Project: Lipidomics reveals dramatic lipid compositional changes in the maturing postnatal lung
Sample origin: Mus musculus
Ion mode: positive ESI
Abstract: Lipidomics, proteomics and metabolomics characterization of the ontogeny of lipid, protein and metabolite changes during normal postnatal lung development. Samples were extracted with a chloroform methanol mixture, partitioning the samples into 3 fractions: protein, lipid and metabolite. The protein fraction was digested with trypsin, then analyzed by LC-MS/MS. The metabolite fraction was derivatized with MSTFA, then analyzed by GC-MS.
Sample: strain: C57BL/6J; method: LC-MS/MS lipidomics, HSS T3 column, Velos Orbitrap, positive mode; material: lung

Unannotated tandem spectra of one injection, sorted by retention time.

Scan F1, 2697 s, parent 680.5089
+++, >50%	184.072
++, 10-50%	185.076 186.076
+, <10%	124.999

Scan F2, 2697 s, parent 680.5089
+++, >50%	183.998
++, 10-50%	185.008 185.990

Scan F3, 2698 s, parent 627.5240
+++, >50%	339.201 340.251 341.229 342.264
++, 10-50%	203.140 265.188 271.285 343.328 345.236 347.337 627.528
+, <10%	145.025 163.143 201.120 267.173 270.207 289.210 291.209 321.299 469.373 553.389 609.509

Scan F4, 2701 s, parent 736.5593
+++, >50%	183.968
++, 10-50%	595.547 624.579 678.585 718.517
+, <10%	184.810 313.320 361.290 376.299 496.327 535.458 549.457 550.527 551.497 553.538 564.664 583.541 601.624 623.827 677.850 719.572 736.552

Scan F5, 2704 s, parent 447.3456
+++, >50%	141.055 289.035
++, 10-50%	85.085 99.073 307.131
+, <10%	149.007 287.317

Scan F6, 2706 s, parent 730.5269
+++, >50%	184.072
++, 10-50%	185.076 186.076
+, <10%	124.999

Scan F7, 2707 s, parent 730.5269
+++, >50%	184.032
++, 10-50%	185.001 185.997
+, <10%	589.560 671.407 672.405 712.676

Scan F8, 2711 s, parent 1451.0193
+++, >50%	773.581
++, 10-50%	678.506 679.648 772.650 774.933 870.577 1120.548 1183.119 1195.028 1222.901
+, <10%	450.216 567.393 677.832 680.704 701.627 749.566 842.748 863.879 868.632 1176.042 1315.378 1434.091

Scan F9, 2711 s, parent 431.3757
+++, >50%	165.090 166.059
++, 10-50%	163.093 164.105 167.063 205.127 206.119 207.082 220.107 320.892 402.387 403.345 412.414 413.375 431.373
+, <10%	176.073 177.142 191.089 192.112 219.125 361.387 375.446

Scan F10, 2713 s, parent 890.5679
+++, >50%	705.578 831.504 872.714
++, 10-50%	284.034 548.566 575.389 584.737 585.575 597.703 607.590 609.608 630.751 631.612 678.595 703.718 760.551 761.489 809.736 830.511 854.362 862.762 873.538

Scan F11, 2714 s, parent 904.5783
+++, >50%	719.507 886.642
++, 10-50%	287.104 416.354 575.640 601.564 606.574 621.382 625.671 628.521 633.536 634.219 644.607 645.936 647.576 649.648 700.783 763.584 790.805 817.662 844.464 887.597

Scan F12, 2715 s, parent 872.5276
+++, >50%	613.543
++, 10-50%	679.532 855.550
+, <10%	184.126 269.321 327.261 343.295 495.529 561.228 569.387 575.690 601.515 602.594 603.455 614.380 678.491 786.408 813.625 814.756 856.666

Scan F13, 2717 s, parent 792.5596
+++, >50%	184.072
++, 10-50%	310.272 385.271
+, <10%	91.054 93.070 95.085 105.069 107.085 109.101 117.070 119.085 121.100 124.999 131.084 133.101 161.133 185.076 186.077 264.266 313.273 388.257 575.500

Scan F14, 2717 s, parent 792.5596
+++, >50%	385.238
++, 10-50%	310.215 408.164 575.490 774.501
+, <10%	183.978 311.224 385.990 388.251 390.192 402.299 406.279 437.099 576.508 621.529 651.511 668.437 694.669 731.319 732.604 733.493 748.684

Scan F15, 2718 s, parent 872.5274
+++, >50%	100.112 184.072
++, 10-50%	264.267
+, <10%	119.159 167.038 448.768 478.704 479.825 601.507 773.270

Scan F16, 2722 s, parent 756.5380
+++, >50%	183.979
++, 10-50%	184.984 186.002 738.522
+, <10%	261.987 337.289 340.234 520.341 601.511 615.571 645.600 697.535

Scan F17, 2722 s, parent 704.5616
+++, >50%	184.072
++, 10-50%	185.076 186.076
+, <10%	124.999 187.080

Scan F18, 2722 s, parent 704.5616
+++, >50%	184.001
++, 10-50%	184.974 186.015 686.553
+, <10%	187.097 645.570 687.571

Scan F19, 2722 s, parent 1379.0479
+++, >50%	678.525 701.554 861.557
+, <10%	679.478 683.743 692.597 700.622 702.471 715.625 781.693 802.469 860.539 862.264 884.661

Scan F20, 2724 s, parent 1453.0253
+++, >50%	751.609 752.566 774.656 775.511
++, 10-50%	497.375 678.733 680.502 704.324 715.700 724.503 750.965 757.595 765.203 778.668 786.701 863.359 961.623 1046.618 1196.745 1224.897 1393.978 1407.056

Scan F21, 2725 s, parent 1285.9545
+++, >50%	184.072
++, 10-50%	104.106 608.461
+, <10%	124.999 198.088 590.450 678.502

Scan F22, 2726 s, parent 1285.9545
+++, >50%	608.473 678.523
++, 10-50%	590.493 781.626
+, <10%	609.617 622.597 679.400 692.532 782.566 791.629 1226.927

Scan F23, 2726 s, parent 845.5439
+++, >50%	585.508
++, 10-50%	183.953 505.191 660.605
+, <10%	207.886 219.225 269.199 343.283 407.131 461.280 559.387 586.417 605.996 638.677 673.533 758.407 785.521 786.551 809.643 811.807 827.555 828.596

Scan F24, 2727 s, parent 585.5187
+++, >50%	269.183
++, 10-50%	171.135 187.168 203.175 213.153 225.235 271.273 281.336 287.262 299.330 353.382 567.480
+, <10%	129.106 131.109 147.147 175.081 185.184 189.134 199.161 241.285 263.226 343.307

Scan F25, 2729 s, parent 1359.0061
+++, >50%	679.518 680.518
++, 10-50%	678.559 681.527 693.516 694.621
+, <10%	692.618 695.521 696.182 765.757 861.726 862.623 863.523 864.548 1299.074 1300.078

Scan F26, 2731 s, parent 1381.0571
+++, >50%	678.539 679.542 702.578 862.611 863.577
++, 10-50%	680.550 701.564 703.582 861.600
+, <10%	683.563 684.694 692.523 693.603 694.647 715.519 716.685 717.546 802.536 803.555 864.269 885.622 1322.009

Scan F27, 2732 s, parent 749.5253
+++, >50%	184.007 564.526 731.524
++, 10-50%	184.982 690.423 691.483
+, <10%	339.283 386.352 389.289 390.220 391.243 479.374 563.718 565.663 566.477 567.510 578.550 608.508 672.358 713.520 720.688 732.574

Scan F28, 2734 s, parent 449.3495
+++, >50%	141.055 142.050 290.097 291.089
++, 10-50%	85.059 99.086 143.042 289.180 308.194 309.134
+, <10%	86.053 100.081 148.984 149.988 288.342 307.145 391.304 393.121 431.284 432.375 433.072 449.350

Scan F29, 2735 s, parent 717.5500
+++, >50%	183.992 382.210
++, 10-50%	184.977 700.571
+, <10%	186.067 334.153 337.382 462.483 535.540 577.511 594.532 658.476 659.503 701.592

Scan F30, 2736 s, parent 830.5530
+++, >50%	183.943
++, 10-50%	184.914 645.511
+, <10%	186.044 446.385 526.294 543.268 544.323 545.285 575.493 689.571 702.567 743.481 758.538 770.499 771.528 772.367 786.658 812.586

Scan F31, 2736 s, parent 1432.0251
+++, >50%	678.515 754.487
++, 10-50%	692.610 768.582
+, <10%	679.482 701.650 702.637 728.899 729.789 730.649 755.471 861.626 912.562 913.681 937.552 1373.022

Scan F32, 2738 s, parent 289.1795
+++, >50%	271.197
++, 10-50%	81.026 107.119 163.114 165.062 176.012 191.178 207.085 228.234 229.249 230.120 245.164 247.260 272.218
+, <10%	123.147 166.040 173.149 175.156 225.793 232.215 253.256 272.944

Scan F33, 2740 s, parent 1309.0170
+++, >50%	701.528
++, 10-50%	590.470 608.423 791.518 804.676
+, <10%	622.512 683.630 702.215 711.643 715.627 792.414 1291.145

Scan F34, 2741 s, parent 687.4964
+++, >50%	375.237 393.223 551.554
++, 10-50%	154.998 210.998 239.191 295.224 431.270 449.258 552.561
+, <10%	184.066 195.013 297.275 313.339 376.312 394.280 432.205 450.197 518.660 546.549 627.560 669.277

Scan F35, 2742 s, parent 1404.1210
+++, >50%	701.588 702.572 703.542 885.606
++, 10-50%	884.596 886.652
+, <10%	367.194 678.756 683.578 684.701 685.660 692.643 700.935 715.595 716.596 717.742 726.591 1052.246 1053.061 1144.611 1345.160 1385.572

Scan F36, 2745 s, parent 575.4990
+++, >50%	263.207 313.256 319.243
++, 10-50%	135.084 149.054 161.156 163.186 175.089 239.190 245.209 301.241 339.372 501.568 519.501
+, <10%	123.147 177.121 189.133 217.129 221.219 235.115 237.265 557.566

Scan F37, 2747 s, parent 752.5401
+++, >50%	184.006
++, 10-50%	611.485 693.513
+, <10%	166.138 460.314 478.363 479.346 480.379 496.366 497.409 498.430 569.497 580.684 593.331 623.520 662.421 692.646 694.649 716.585 717.343 734.594 735.502

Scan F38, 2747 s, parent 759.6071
+++, >50%	184.072
++, 10-50%	120.965 185.075
+, <10%	124.999 164.008 206.058 256.878 275.842 277.823 299.058 311.815 313.267 352.805 411.726 500.096

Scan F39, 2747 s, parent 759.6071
+++, >50%	618.538 700.548 716.399 741.611
++, 10-50%	184.091 281.043 450.350 504.130 574.505 617.670 619.435 701.445 717.467
+, <10%	429.006 430.163 478.437 503.241 505.298 524.325 532.390 587.660 631.680

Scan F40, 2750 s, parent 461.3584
+++, >50%	307.155 321.173
++, 10-50%	85.091 141.139 148.957 155.060 167.018 289.130 303.099 443.293
+, <10%	97.128 184.105 288.361 308.129 400.466 401.407 403.368 405.264 419.383 425.422 431.894 444.268

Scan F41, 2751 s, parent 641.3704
+++, >50%	517.424
++, 10-50%	194.970 495.479 623.503
+, <10%	146.965 184.213 248.009 328.371 354.101 355.267 359.118 375.213 387.305 518.437 567.713 581.295 582.467 583.374 598.453 605.506 611.438 632.426

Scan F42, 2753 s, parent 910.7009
+++, >50%	184.072 283.017
++, 10-50%	284.021 343.193 628.533
+, <10%	95.085 107.086 119.084 120.975 127.087 198.185 201.957 217.046 298.983 316.119 327.288 502.085 627.544 650.516 691.581 725.550 767.445

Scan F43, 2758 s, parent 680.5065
+++, >50%	184.072
++, 10-50%	185.076 186.076
+, <10%	124.999

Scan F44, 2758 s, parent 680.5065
+++, >50%	184.023
++, 10-50%	185.011 186.003

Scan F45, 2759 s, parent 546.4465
+++, >50%	447.365
++, 10-50%	528.450 529.441
+, <10%	184.114 286.173 289.074 346.094 361.309 416.279 417.322 439.904 441.452 448.178 452.311 456.420 459.306 470.410 486.434 487.279 488.347 501.419 511.476

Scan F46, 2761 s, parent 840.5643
+++, >50%	184.017 569.365 655.490 822.591
++, 10-50%	499.319 545.551 568.273 570.361 583.498 586.410 623.522 625.615 653.578 654.666 699.600 781.552 808.584 823.522
+, <10%	584.354 592.701 612.389 700.513

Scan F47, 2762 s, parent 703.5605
+++, >50%	183.991
++, 10-50%	184.963 185.950 685.601
+, <10%	684.675

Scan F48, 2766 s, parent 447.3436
+++, >50%	141.074 289.137
++, 10-50%	85.107 99.115 307.205
+, <10%	148.967 429.448

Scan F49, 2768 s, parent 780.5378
+++, >50%	183.988
++, 10-50%	184.972 186.008 396.172 639.500
+, <10%	262.036 385.303 394.264 420.268 422.214 450.381 563.513 569.265 570.323 578.430 593.452 621.599 622.405 623.650 638.471 721.574 762.533

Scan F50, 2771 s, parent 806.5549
+++, >50%	184.027
++, 10-50%	185.016 788.658
+, <10%	186.069 293.224 311.152 312.188 341.284 342.400 385.260 386.338 589.704 621.604 649.577 660.607 661.497 665.548 708.622 724.612 747.637 760.581 787.671

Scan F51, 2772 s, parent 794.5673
+++, >50%	183.980 609.474
++, 10-50%	623.502
+, <10%	194.921 339.394 386.284 387.251 408.264 601.682 610.192 611.218 641.524 653.535 696.588 707.381 713.530 735.462 736.457 776.436 777.452

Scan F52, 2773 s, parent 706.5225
+++, >50%	184.072
++, 10-50%	185.076 186.076
+, <10%	124.999

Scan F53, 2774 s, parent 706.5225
+++, >50%	183.993
++, 10-50%	184.975 185.976
+, <10%	549.564 688.417

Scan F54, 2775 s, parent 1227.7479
+++, >50%	633.133 704.713 1209.770
++, 10-50%	521.481 522.785 535.703 789.297 804.062 807.539 845.746 847.131 851.453 882.246 937.107 1054.814 1065.916 1089.836 1163.863 1168.752 1191.940 1193.583 1205.988

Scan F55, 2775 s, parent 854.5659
+++, >50%	184.030
++, 10-50%	669.575 767.436 836.540
+, <10%	383.372 542.431 552.709 570.253 572.260 631.617 637.549 713.465 768.709 780.473 794.553 795.586 800.546

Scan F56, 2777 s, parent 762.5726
+++, >50%	184.006 704.551
++, 10-50%	577.627 621.679 744.624
+, <10%	184.913 376.239 496.345 522.359 551.713 575.529 576.530 590.461 603.653 609.458 621.010 650.565 702.543 703.575 718.645 745.568 762.583

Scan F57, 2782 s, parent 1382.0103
+++, >50%	678.538 679.521 704.563 705.531
++, 10-50%	692.536 718.584 719.526
+, <10%	680.483 693.594 706.597 763.785 764.637 790.562 861.649 862.689 887.609 888.638 1323.002 1324.058

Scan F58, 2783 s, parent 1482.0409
+++, >50%	704.534 778.534
++, 10-50%	678.519 718.592 792.591 804.552
+, <10%	692.513 705.494 728.561 779.517 780.551 789.636 818.594 861.610 863.635 887.568 961.617 963.732 987.628 1422.975

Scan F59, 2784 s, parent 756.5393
+++, >50%	183.996
++, 10-50%	184.970 185.999 599.494 615.433
+, <10%	261.947 313.291 601.613 697.576 738.541

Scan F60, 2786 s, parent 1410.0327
+++, >50%	704.575 705.554 706.548
++, 10-50%	719.552
+, <10%	707.439 718.574 720.580 790.666 829.671 887.602 888.609 889.591 1350.969

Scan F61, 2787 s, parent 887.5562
+++, >50%	627.519 702.591
++, 10-50%	371.266 704.500
+, <10%	297.231 313.281 315.047 502.593 525.237 626.525 628.354 631.328 700.604 701.516 736.145 746.641 789.658 827.569 828.698 869.550

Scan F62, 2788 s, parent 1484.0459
+++, >50%	704.505 705.534 778.519 779.550 780.553
++, 10-50%	706.523 793.609 805.631 1425.032
+, <10%	678.529 679.586 680.541 718.542 719.585 720.607 792.600 794.608 804.601 806.637 961.853 962.616 963.650

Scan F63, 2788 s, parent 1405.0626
+++, >50%	701.552 702.598 704.533 705.564 887.597 888.594
+, <10%	678.583 683.726 684.646 706.466 715.691 716.578 718.572 719.637 728.607 807.762 808.717 828.574 884.745 885.681 1054.468 1347.009
